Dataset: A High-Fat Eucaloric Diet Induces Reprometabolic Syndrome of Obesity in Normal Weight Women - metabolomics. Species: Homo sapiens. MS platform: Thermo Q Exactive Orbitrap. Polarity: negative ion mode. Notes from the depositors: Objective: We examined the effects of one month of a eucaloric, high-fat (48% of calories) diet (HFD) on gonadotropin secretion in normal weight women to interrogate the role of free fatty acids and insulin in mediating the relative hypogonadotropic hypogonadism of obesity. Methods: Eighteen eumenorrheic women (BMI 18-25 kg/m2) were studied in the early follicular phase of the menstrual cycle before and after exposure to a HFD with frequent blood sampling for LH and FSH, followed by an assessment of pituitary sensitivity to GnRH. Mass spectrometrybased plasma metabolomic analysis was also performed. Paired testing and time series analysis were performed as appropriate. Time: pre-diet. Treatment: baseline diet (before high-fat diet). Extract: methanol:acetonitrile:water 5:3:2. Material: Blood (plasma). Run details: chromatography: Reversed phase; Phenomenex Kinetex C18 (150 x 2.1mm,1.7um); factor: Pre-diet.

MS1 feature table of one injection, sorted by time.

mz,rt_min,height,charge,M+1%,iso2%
488.920,1.65,8.2e4,-,-,-
460.889,1.65,8.1e4,-,-,-
348.933,1.65,8.1e4,-,-,-
430.899,1.65,7.3e4,-,-,-
318.943,1.65,6.9e4,-,-,-
528.876,1.65,6.0e4,-,-,-
362.949,1.65,5.7e4,-,-,-
416.920,1.65,4.8e4,-,-,-
324.954,1.65,4.5e4,-,-,-
378.924,1.65,4.3e4,-,-,-
352.946,1.65,4.2e4,-,-,-
498.887,1.65,3.8e4,-,-,-
446.910,1.65,3.6e4,-,-,-
572.882,1.65,3.5e4,-,-,-
558.867,1.65,3.4e4,-,-,-
504.895,1.65,3.3e4,-,-,-
400.910,1.65,3.0e4,-,-,-
338.969,1.65,2.9e4,-,-,-
408.915,1.65,2.6e4,-,-,-
468.876,1.65,2.5e4,-,-,-
490.918,1.65,2.4e4,-,-,-
386.931,1.65,2.4e4,-,-,-
498.866,1.65,2.2e4,-,-,-
384.915,1.65,2.0e4,-,-,-
476.902,1.65,1.9e4,-,-,-
582.847,1.65,1.9e4,-,-,-
462.885,1.65,1.8e4,-,-,-
330.943,1.65,1.7e4,-,-,-
264.935,1.66,3.6e5,-,-,-
210.962,1.66,3.3e5,-,-,-
308.940,1.66,3.1e5,1,7,15
294.924,1.66,2.9e5,-,-,-
362.912,1.66,1.9e5,-,-,-
332.922,1.66,1.1e5,-,-,-
392.902,1.66,1.1e5,-,-,-
324.914,1.66,1.1e5,-,-,-
114.979,1.66,8.8e4,-,-,-
250.955,1.66,8.8e4,-,-,-
240.952,1.66,8.7e4,-,-,-
338.930,1.66,8.3e4,-,-,-
